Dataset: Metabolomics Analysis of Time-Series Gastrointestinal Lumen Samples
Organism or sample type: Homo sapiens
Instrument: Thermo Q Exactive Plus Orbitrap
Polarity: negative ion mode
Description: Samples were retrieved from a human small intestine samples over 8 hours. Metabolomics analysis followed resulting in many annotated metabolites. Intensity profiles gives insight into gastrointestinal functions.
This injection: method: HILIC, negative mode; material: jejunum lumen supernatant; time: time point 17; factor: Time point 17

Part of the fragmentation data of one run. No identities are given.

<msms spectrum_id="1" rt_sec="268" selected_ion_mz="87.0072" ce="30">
<mz>87.007 65.577 84.346 59.259 70.969</mz>
<intensity>100 51 49 45 43</intensity>
</msms>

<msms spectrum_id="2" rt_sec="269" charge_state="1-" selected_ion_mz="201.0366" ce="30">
<mz>89.023</mz>
<intensity>100</intensity>
</msms>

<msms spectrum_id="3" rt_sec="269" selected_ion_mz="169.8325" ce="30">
<mz>134.864 132.866 169.833</mz>
<intensity>100 31 25</intensity>
</msms>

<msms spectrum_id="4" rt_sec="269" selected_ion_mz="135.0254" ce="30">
<mz>115.019 56.567 89.580</mz>
<intensity>100 5 5</intensity>
</msms>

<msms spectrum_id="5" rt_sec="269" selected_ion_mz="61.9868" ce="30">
<mz>61.987</mz>
<intensity>100</intensity>
</msms>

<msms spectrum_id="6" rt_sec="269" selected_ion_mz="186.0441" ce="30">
<mz>186.044 114.023 99.924 71.012</mz>
<intensity>100 29 2 2</intensity>
</msms>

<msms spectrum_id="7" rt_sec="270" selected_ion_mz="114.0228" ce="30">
<mz>114.023 69.020 50.190 70.836 64.343</mz>
<intensity>100 10 9 9 9</intensity>
</msms>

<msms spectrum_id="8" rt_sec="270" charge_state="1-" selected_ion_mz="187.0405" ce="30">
<mz>187.040 115.019 71.012</mz>
<intensity>100 28 2</intensity>
</msms>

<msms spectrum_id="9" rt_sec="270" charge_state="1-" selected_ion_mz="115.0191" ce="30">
<mz>115.019 54.251 105.798 106.775</mz>
<intensity>100 2 2 2</intensity>
</msms>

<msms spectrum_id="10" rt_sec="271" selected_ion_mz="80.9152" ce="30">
<mz>80.915</mz>
<intensity>100</intensity>
</msms>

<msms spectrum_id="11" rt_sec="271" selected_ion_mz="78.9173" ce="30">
<mz>78.917</mz>
<intensity>100</intensity>
</msms>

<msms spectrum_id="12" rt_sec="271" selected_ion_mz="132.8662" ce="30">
<mz>132.866 115.019 70.696 76.318 125.293 64.363</mz>
<intensity>100 5 4 4 4 4</intensity>
</msms>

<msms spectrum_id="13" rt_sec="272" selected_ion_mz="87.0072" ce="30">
<mz>87.007 50.440 52.117</mz>
<intensity>100 39 38</intensity>
</msms>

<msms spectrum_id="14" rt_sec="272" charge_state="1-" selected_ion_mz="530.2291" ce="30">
<mz>80.915 78.917 448.305</mz>
<intensity>100 6 5</intensity>
</msms>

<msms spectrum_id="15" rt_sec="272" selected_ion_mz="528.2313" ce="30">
<mz>78.917 448.306</mz>
<intensity>100 5</intensity>
</msms>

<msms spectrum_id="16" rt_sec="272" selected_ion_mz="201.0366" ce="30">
<mz>89.023</mz>
<intensity>100</intensity>
</msms>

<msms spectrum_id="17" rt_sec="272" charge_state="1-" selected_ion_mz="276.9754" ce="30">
<mz>195.051 80.915</mz>
<intensity>100 19</intensity>
</msms>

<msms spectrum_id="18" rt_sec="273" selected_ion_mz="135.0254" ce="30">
<mz>115.019 54.950 60.033</mz>
<intensity>100 13 11</intensity>
</msms>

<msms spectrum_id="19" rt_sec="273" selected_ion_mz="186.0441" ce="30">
<mz>186.044 114.023 71.012</mz>
<intensity>100 29 2</intensity>
</msms>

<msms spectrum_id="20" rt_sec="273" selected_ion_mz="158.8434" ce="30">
<mz>78.917 158.843</mz>
<intensity>100 18</intensity>
</msms>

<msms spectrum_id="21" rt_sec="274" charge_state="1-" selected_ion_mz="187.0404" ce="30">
<mz>187.040 115.019 71.012</mz>
<intensity>100 31 2</intensity>
</msms>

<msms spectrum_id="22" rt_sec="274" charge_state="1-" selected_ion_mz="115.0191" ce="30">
<mz>115.019 54.933 65.853 87.314</mz>
<intensity>100 4 3 3</intensity>
</msms>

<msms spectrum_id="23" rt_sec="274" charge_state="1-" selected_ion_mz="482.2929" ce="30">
<mz>482.293 53.588 53.590 102.587</mz>
<intensity>100 3 2 1</intensity>
</msms>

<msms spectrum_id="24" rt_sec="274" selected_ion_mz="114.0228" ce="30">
<mz>114.023 105.238 50.091 89.114 88.924</mz>
<intensity>100 19 17 15 14</intensity>
</msms>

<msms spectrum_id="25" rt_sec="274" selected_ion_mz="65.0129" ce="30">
<mz>65.013 55.669</mz>
<intensity>100 1</intensity>
</msms>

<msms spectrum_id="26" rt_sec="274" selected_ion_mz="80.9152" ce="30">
<mz>80.915</mz>
<intensity>100</intensity>
</msms>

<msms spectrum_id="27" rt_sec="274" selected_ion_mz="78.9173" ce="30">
<mz>78.917</mz>
<intensity>100</intensity>
</msms>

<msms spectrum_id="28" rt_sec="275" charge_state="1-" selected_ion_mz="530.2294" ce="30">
<mz>80.915 197.153 78.917 448.303</mz>
<intensity>100 8 5 4</intensity>
</msms>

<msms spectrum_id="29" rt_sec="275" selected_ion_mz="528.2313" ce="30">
<mz>78.917 80.915 448.308</mz>
<intensity>100 5 4</intensity>
</msms>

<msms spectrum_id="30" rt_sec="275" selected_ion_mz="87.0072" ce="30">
<mz>87.007 64.533 70.589</mz>
<intensity>100 64 53</intensity>
</msms>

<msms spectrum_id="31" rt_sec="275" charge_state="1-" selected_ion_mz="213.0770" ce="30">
<mz>213.077 64.969 149.115 147.099 63.961 115.019 142.004 197.989 96.949 65.968 60.066</mz>
<intensity>100 12 8 5 4 2 2 2 1 1 1</intensity>
</msms>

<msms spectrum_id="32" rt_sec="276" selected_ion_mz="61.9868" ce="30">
<mz>61.987</mz>
<intensity>100</intensity>
</msms>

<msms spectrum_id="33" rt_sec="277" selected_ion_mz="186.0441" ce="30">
<mz>186.044 114.023 99.924 71.012</mz>
<intensity>100 29 2 1</intensity>
</msms>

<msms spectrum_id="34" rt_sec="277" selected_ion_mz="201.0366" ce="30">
<mz>89.023</mz>
<intensity>100</intensity>
</msms>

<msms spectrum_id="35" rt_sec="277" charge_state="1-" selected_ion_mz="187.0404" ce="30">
<mz>187.040 115.019 71.012</mz>
<intensity>100 31 2</intensity>
</msms>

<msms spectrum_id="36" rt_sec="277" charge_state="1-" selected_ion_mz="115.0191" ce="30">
<mz>115.019 65.757 65.953 51.119 99.175</mz>
<intensity>100 3 2 2 2</intensity>
</msms>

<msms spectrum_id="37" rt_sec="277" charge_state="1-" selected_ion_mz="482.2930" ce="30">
<mz>482.293 53.587 53.591 120.569</mz>
<intensity>100 3 1 1</intensity>
</msms>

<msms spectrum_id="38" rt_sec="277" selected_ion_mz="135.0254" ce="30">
<mz>115.019 109.562 70.483 53.489 68.608 53.672 73.810 73.419 60.696</mz>
<intensity>100 9 8 7 7 7 7 7 6</intensity>
</msms>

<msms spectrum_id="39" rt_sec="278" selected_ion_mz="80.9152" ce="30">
<mz>80.915</mz>
<intensity>100</intensity>
</msms>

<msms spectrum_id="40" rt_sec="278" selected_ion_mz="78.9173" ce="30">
<mz>78.917</mz>
<intensity>100</intensity>
</msms>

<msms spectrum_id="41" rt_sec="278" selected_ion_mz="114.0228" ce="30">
<mz>114.023 55.081 66.117 52.484 71.067</mz>
<intensity>100 10 9 9 9</intensity>
</msms>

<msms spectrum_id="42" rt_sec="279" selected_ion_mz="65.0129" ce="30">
<mz>65.013 55.056</mz>
<intensity>100 1</intensity>
</msms>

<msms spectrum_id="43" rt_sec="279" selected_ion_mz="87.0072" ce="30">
<mz>87.007 83.699</mz>
<intensity>100 23</intensity>
</msms>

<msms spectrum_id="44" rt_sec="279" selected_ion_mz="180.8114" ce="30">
<mz>180.811 163.038 135.043 119.049 80.915 115.019 72.991 161.022 78.917</mz>
<intensity>100 32 16 13 10 8 6 4 4</intensity>
</msms>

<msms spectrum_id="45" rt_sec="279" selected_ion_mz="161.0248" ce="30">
<mz>142.923 128.027 138.156</mz>
<intensity>100 20 17</intensity>
</msms>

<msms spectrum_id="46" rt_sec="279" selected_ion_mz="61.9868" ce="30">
<mz>61.987</mz>
<intensity>100</intensity>
</msms>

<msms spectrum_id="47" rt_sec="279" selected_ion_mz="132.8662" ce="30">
<mz>132.866 99.833 85.116</mz>
<intensity>100 2 2</intensity>
</msms>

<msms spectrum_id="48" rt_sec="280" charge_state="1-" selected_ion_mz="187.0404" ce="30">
<mz>187.040 115.019 71.012</mz>
<intensity>100 29 2</intensity>
</msms>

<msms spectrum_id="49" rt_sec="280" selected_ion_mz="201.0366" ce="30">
<mz>89.023</mz>
<intensity>100</intensity>
</msms>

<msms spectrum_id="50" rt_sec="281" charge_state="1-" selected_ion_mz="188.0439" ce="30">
<mz>188.044 115.019 99.924 116.022 115.919 116.927 141.867 175.941 129.935 84.937 53.058</mz>
<intensity>100 13 12 12 9 5 2 2 1 1 1</intensity>
</msms>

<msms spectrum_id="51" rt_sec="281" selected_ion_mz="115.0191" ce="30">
<mz>115.019 57.204 84.689 51.787</mz>
<intensity>100 2 2 2</intensity>
</msms>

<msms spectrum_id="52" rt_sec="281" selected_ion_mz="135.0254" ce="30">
<mz>115.019 94.073</mz>
<intensity>100 5</intensity>
</msms>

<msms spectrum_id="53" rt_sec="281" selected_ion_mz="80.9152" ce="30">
<mz>80.915</mz>
<intensity>100</intensity>
</msms>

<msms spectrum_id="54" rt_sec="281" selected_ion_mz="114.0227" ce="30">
<mz>114.023 53.587</mz>
<intensity>100 7</intensity>
</msms>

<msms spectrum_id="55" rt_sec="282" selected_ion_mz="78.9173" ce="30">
<mz>78.917 71.072</mz>
<intensity>100 1</intensity>
</msms>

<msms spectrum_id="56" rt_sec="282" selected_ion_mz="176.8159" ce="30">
<mz>176.816 78.917 115.019 87.802 110.153 110.545 60.186 50.515 119.592 153.464</mz>
<intensity>100 12 7 1 1 1 1 1 1 1</intensity>
</msms>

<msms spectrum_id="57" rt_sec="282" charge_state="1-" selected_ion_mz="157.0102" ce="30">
<mz>89.023 100.925</mz>
<intensity>100 7</intensity>
</msms>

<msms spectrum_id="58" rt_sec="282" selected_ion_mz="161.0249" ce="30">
<mz>142.924 134.152</mz>
<intensity>100 48</intensity>
</msms>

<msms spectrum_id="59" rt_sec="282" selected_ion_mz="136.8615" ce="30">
<mz>136.861 94.028 65.000 84.892</mz>
<intensity>100 11 4 2</intensity>
</msms>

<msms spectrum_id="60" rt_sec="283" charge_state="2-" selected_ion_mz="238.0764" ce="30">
<mz>238.076 96.958 379.194 192.001</mz>
<intensity>100 72 14 8</intensity>
</msms>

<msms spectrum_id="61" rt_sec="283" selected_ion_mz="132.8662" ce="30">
<mz>132.866 115.019 51.047 124.954 50.929</mz>
<intensity>100 1 1 1 1</intensity>
</msms>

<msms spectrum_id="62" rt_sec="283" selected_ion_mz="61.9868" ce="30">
<mz>61.987</mz>
<intensity>100</intensity>
</msms>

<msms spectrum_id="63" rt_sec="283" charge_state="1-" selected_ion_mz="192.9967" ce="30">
<mz>192.997 80.915 90.932 71.762 57.186</mz>
<intensity>100 8 4 4 4</intensity>
</msms>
